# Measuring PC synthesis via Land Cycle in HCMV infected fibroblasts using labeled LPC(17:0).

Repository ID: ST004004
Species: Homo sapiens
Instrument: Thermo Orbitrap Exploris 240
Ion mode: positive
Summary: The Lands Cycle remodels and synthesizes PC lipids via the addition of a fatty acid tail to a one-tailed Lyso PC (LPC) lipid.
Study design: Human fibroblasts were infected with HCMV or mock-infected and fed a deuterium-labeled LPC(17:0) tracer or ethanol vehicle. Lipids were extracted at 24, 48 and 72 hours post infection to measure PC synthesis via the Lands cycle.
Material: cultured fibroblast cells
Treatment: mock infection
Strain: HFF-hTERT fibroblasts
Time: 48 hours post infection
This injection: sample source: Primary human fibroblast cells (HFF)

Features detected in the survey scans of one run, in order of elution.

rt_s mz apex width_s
395 560.4785 6.1e4 6
395 711.5378 3.0e5 7
395 780.5745 1.7e5 4
395 763.5473 1.2e5 4
395 750.5047 7.7e4 10
395 825.5830 6.3e4 13
396 655.6348 2.6e5 13
396 835.5457 1.3e5 4
396 708.5500 1.1e5 18
396 489.4154 9.1e4 21
397 720.5734 5.6e5 6
397 881.5132 3.3e5 6
397 794.4923 2.1e5 10
397 760.5128 1.7e5 14
397 823.5454 1.7e5 4
397 606.5501 1.7e5 5
397 899.4995 1.1e5 4
397 738.6242 1.0e5 5
397 817.6118 8.4e4 14
397 580.5306 8.3e4 8
397 484.3842 8.1e4 14
397 761.5884 7.6e4 14
397 521.3663 7.6e4 9
397 905.5123 4.4e5 4
397 548.5035 3.9e5 4
397 883.6057 2.7e5 5
397 753.5457 2.4e5 9
397 818.5902 2.4e5 5
397 469.3651 2.0e5 3
397 859.6059 1.8e5 4
397 938.6695 1.7e5 4
397 962.6691 1.6e5 5
397 830.5901 1.5e5 4
397 480.4176 1.4e5 6
397 528.4062 1.2e5 9
397 842.5891 1.2e5 13
397 736.4910 1.1e5 11
397 498.3998 9.7e4 13
397 274.2740 9.5e4 21
397 973.4993 9.2e4 6
397 967.4828 8.6e4 4
397 819.6266 5.8e4 13
398 824.5795 8.5e4 25
398 870.5272 6.9e4 4
398 739.5289 6.2e4 4
398 916.5912 3.9e5 5
398 921.5468 2.3e5 5
398 770.4942 1.9e5 14
398 401.2794 1.3e5 6
398 639.5344 8.6e4 6
398 378.3134 6.9e4 3
398 780.5153 6.4e4 7
399 688.4914 5.8e5 8
399 710.4734 1.7e5 8
399 1209.7837 1.5e5 4
399 792.4765 8.4e4 9
399 949.5005 6.7e4 4
399 827.5985 6.3e4 25
400 738.5489 2.0e5 3
400 841.5707 1.6e5 5
400 779.5403 1.5e5 9
400 863.6485 1.3e5 4
400 650.5354 1.3e5 3
400 562.5190 1.2e5 3
400 767.5410 1.2e5 6
400 842.5171 1.0e5 8
400 786.5999 9.2e4 13
400 591.4595 9.1e4 19
400 843.5934 8.4e4 10
400 564.5073 7.5e4 4
400 469.2196 6.8e4 25
400 568.5324 6.2e4 3
400 871.6979 4.7e5 4
400 548.4670 1.6e5 9
400 483.2717 1.4e5 70
400 824.5454 1.1e5 12
400 712.4906 9.7e4 6
400 460.3057 8.9e4 20
400 762.2190 8.1e4 39
400 288.9219 7.2e4 6
400 799.5620 5.4e4 4
401 698.5572 7.2e5 9
401 748.5123 5.5e5 18
401 512.5036 3.2e5 5
401 865.5707 1.9e5 9
401 864.6419 1.8e5 4
401 568.3632 1.3e5 20
401 737.5535 1.3e5 7
401 782.4935 1.2e5 11
401 846.5256 1.2e5 6
401 427.1725 1.0e5 11
401 251.1642 8.5e4 18
401 636.5927 7.7e4 5
401 644.5732 7.0e4 4
401 817.5716 6.6e4 4
402 907.5287 3.7e5 6
402 795.6264 1.8e5 10
402 886.6237 1.3e5 5
402 447.0993 1.1e5 4
402 355.0699 2.4e5 4
402 324.9864 1.9e5 5
402 964.6848 1.7e5 8
402 399.0598 9.9e4 4
403 755.5415 6.8e5 10
403 694.5292 6.7e5 9
403 357.0128 5.9e5 4
403 401.0756 5.2e5 4
403 466.1403 3.8e5 4
403 433.0820 3.2e5 3
403 489.1463 3.1e5 4
403 371.0648 3.1e5 4
403 225.0429 2.8e5 4
403 342.9973 2.7e5 4
403 699.5611 2.4e5 9
403 489.2247 2.0e5 80
403 847.5304 1.5e5 3
403 227.0221 1.5e5 4
403 449.1150 1.3e5 4
403 901.5153 1.2e5 6
403 354.3731 1.1e5 3
403 821.5114 1.1e5 6
403 492.4270 9.2e4 25
403 925.6642 8.8e4 7
403 537.1659 8.6e4 9
403 812.5465 7.5e4 3
403 669.6503 5.9e4 5
403 1235.7998 2.9e5 4
403 722.5899 2.9e5 6
403 933.5451 2.6e5 5
403 929.5942 2.3e5 4
403 565.5189 1.5e5 4
403 1257.7823 1.4e5 3
403 842.5765 1.4e5 6
403 461.1151 9.9e4 4
403 920.5309 8.9e4 4
403 278.2455 8.5e4 46
403 448.1004 8.2e4 3
405 750.5638 3.3e5 8
405 553.3899 2.7e5 4
405 988.6855 2.3e5 8
405 1057.7360 2.1e5 4
405 832.5077 1.6e5 5
405 404.3288 1.3e5 6
405 422.3398 1.2e5 3
405 651.5345 1.2e5 3
405 419.2429 1.2e5 21
405 448.3499 1.1e5 8
405 776.5258 9.6e4 8
405 721.5845 5.3e5 7
405 928.5907 3.7e5 5
405 698.4737 2.3e5 4
405 790.5950 1.7e5 13
405 766.5616 1.2e5 5
406 804.5532 6.6e5 9
406 931.5279 6.4e5 5
406 572.4881 6.3e5 10
406 738.5068 5.9e5 11
406 810.5263 5.4e5 7
406 774.5278 5.4e5 8
406 805.5700 4.5e5 7
406 664.5271 4.4e5 8
406 808.5084 3.7e5 6
406 889.6633 3.0e5 6
406 876.6415 2.9e5 4
406 762.5044 2.8e5 5
406 713.5562 2.5e5 6
406 551.3707 2.4e5 3
406 809.5757 2.4e5 8
406 781.6114 1.9e5 8
406 550.3520 1.5e5 3
406 676.5273 1.4e5 10
406 479.3196 1.1e5 19
407 827.6707 5.6e5 4
407 787.5276 3.7e5 9
407 750.5071 2.5e5 7
407 513.4152 1.7e5 8
407 625.2364 1.4e5 14
407 845.5117 1.3e5 7
407 793.5437 5.7e5 6
407 1052.7098 3.8e5 5
407 828.5133 9.5e4 4
408 829.5711 3.3e5 5
408 665.5304 2.4e5 4
408 743.5856 2.0e5 8
408 760.5828 1.7e5 13
408 366.3728 1.6e5 7
408 562.4101 1.4e5 8
408 359.2048 1.3e5 81
408 613.1825 1.3e5 9
408 733.5857 1.2e5 6
408 733.0373 1.2e5 6
408 802.4920 1.1e5 6
408 448.2693 9.2e4 6
409 726.0584 3.3e5 7
409 739.5096 2.8e5 9
409 873.6233 2.1e5 6
409 812.5417 1.7e5 3
409 809.5111 1.4e5 14
409 918.6071 5.7e5 9
409 682.5604 4.8e5 4
409 902.5793 3.3e5 6
409 895.5278 2.4e5 6
409 801.6920 2.4e5 4
409 823.0440 1.8e5 4
409 763.5613 1.7e5 7
409 464.2643 1.3e5 8
409 828.6096 1.2e5 11
409 723.0488 1.1e5 6
410 714.5060 5.5e5 16
410 648.5233 4.4e5 4
410 707.5861 3.5e5 6
410 897.6223 3.5e5 4
410 883.6530 3.1e5 3
410 799.5590 2.9e5 5
410 775.5290 2.1e5 18
410 620.5660 1.9e5 3
410 596.5651 1.4e5 4
410 1261.8143 4.8e5 4
410 564.4296 4.1e5 4
410 923.5621 2.9e5 8
410 804.5145 2.4e5 9
411 919.5280 4.5e5 5
411 930.6061 4.3e5 6
411 341.2686 3.7e5 9
411 976.6844 2.8e5 4
411 797.5844 2.1e5 12
411 901.5802 2.0e5 6
412 724.4893 6.6e5 7
412 532.4475 4.2e5 10
412 447.3467 3.2e5 20
412 573.4918 2.7e5 12
412 786.5920 2.2e5 11
412 383.3308 1.1e5 4
412 793.5729 6.1e5 5
412 578.5228 2.9e5 9
412 935.5617 2.2e5 6
412 861.5339 1.9e5 3
412 548.4670 1.8e5 4
412 557.4525 1.7e5 9
412 485.2726 1.2e5 6
413 806.4919 2.4e5 16
413 798.5982 1.9e5 11
413 789.5752 1.7e5 7
413 810.6000 1.3e5 8
413 626.2344 1.2e5 14
414 437.2727 2.2e5 13
414 664.4915 2.1e5 4
414 641.5506 1.7e5 9
414 355.0698 1.3e5 6
414 427.1725 9.2e4 7
414 877.6644 4.8e5 7
414 783.6456 3.4e5 4
414 790.5428 3.0e5 17
414 830.5305 2.4e5 8
414 582.5491 2.3e5 14
414 727.5093 1.6e5 5
414 377.2152 1.5e5 7
414 450.3580 1.4e5 4
414 805.5740 1.3e5 4
414 561.4877 1.2e5 5
415 796.5085 5.4e5 6
415 532.4698 4.0e5 3
415 774.5904 3.0e5 14
415 611.6083 2.8e5 4
415 687.2020 2.6e5 18
415 820.5083 2.4e5 24
415 835.5271 2.4e5 10
415 502.3524 2.4e5 14
415 813.4989 2.3e5 4
415 851.5134 1.6e5 5
415 1249.8142 5.0e5 7
415 690.5435 4.6e5 10
415 731.5970 4.1e5 3
415 825.5747 4.0e5 4
415 811.5268 3.5e5 8
415 651.5668 2.9e5 7
415 766.5958 2.7e5 4
415 1271.7972 2.6e5 2
415 636.4959 1.8e5 7
415 812.5869 1.6e5 3
415 564.5349 1.4e5 4
415 859.5301 1.3e5 4
417 856.5939 2.1e5 9
417 805.6129 1.9e5 7
417 839.5598 1.9e5 2
417 669.6227 1.3e5 3
418 607.4333 3.1e5 4
418 778.5356 7.1e5 12
418 802.5590 4.9e5 5
418 752.5948 4.0e5 7
418 1054.7255 3.7e5 4
418 1076.7060 2.7e5 4
418 830.5695 2.6e5 14
419 613.5149 6.0e5 3
419 903.6796 5.7e5 5
419 808.5758 5.6e5 7
419 693.6135 5.3e5 7
419 877.5803 5.0e5 9
419 385.3467 4.8e5 4
419 824.5413 4.6e5 6
419 731.5876 3.9e5 6
419 668.6182 3.7e5 3
419 368.3887 3.7e5 3
419 441.2248 3.2e5 126
419 549.4872 2.8e5 4
419 540.5348 2.7e5 3
419 829.6781 2.6e5 8
419 786.5039 2.5e5 4
419 568.3626 1.9e5 13
419 419.2627 1.7e5 6
420 823.5277 6.1e5 7
420 530.4227 3.4e5 4
420 858.5248 2.4e5 7
420 536.1652 2.2e5 24
420 828.5562 2.2e5 5
420 617.5501 5.4e5 14
420 899.5617 5.1e5 9
420 834.5234 5.0e5 11
420 761.2214 2.2e5 19
420 747.0533 2.0e5 5
421 811.6012 3.7e5 11
421 698.2545 2.9e5 9
421 404.2068 2.4e5 38
422 843.5854 5.1e5 7
422 678.5433 4.7e5 11
422 774.5037 3.4e5 9
422 755.0377 3.1e5 4
422 878.5837 2.9e5 6
422 750.5058 2.5e5 6
422 792.6092 2.2e5 8
422 618.5532 3.4e5 10
422 741.5541 2.7e5 6
422 716.5569 2.6e5 4
423 818.5702 7.3e5 9
423 637.6246 2.8e5 4
423 677.5826 5.2e5 7
423 933.5438 5.1e5 9
423 624.2358 3.1e5 20
423 638.6078 2.9e5 6
423 832.2405 2.6e5 21
424 1466.9096 7.1e5 5
424 418.2588 5.3e5 25
424 696.5772 4.1e5 4
424 1251.8306 3.2e5 4
424 744.0463 2.9e5 4
425 800.5427 4.5e5 6
425 484.2691 4.3e5 11
425 831.5863 3.9e5 4
425 813.5751 3.5e5 5
425 805.5744 3.0e5 6
425 1488.8896 2.9e5 4
425 838.5580 4.8e5 12
425 596.5655 4.5e5 6
425 1464.1005 3.8e5 6
425 1483.9359 3.7e5 2
426 812.6154 5.6e5 3
427 369.3516 7.1e5 5
427 837.5469 4.1e5 16
427 779.5403 4.0e5 8
427 404.2069 3.2e5 8
427 786.5027 2.7e5 5
428 1490.1178 6.1e5 6
428 702.5426 3.9e5 12
428 801.5763 3.6e5 2
428 915.5957 2.7e5 4
428 520.3630 2.6e5 27
428 803.5587 5.9e5 15
428 554.5142 4.3e5 3
428 1474.0843 3.5e5 5
428 802.5588 3.1e5 14
428 655.5657 2.7e5 7
430 802.6100 2.8e5 5
430 762.5026 5.8e5 5
430 631.5659 4.3e5 7
430 714.5429 3.3e5 13
430 842.6269 2.8e5 5
430 525.5071 2.5e5 3
431 909.6239 7.1e5 14
431 781.0526 3.9e5 4
431 441.2244 4.2e5 9
431 413.2662 3.8e5 5
431 644.5704 3.1e5 4
431 770.0597 2.7e5 5
432 903.5958 5.9e5 6
432 913.5770 4.4e5 4
432 399.1780 4.1e5 6
432 209.1173 3.8e5 16
433 743.6059 6.7e5 6
433 812.5176 5.0e5 5
433 796.5268 4.9e5 5
433 466.2587 2.2e5 23
434 1463.0877 4.2e5 4
434 554.5503 3.8e5 4
435 563.5031 5.4e5 5
435 967.6333 4.5e5 5
435 837.6171 3.2e5 6
436 774.5533 4.8e5 4
436 415.0367 4.1e5 4
436 1472.0667 2.9e5 3
436 1509.1609 5.9e5 5
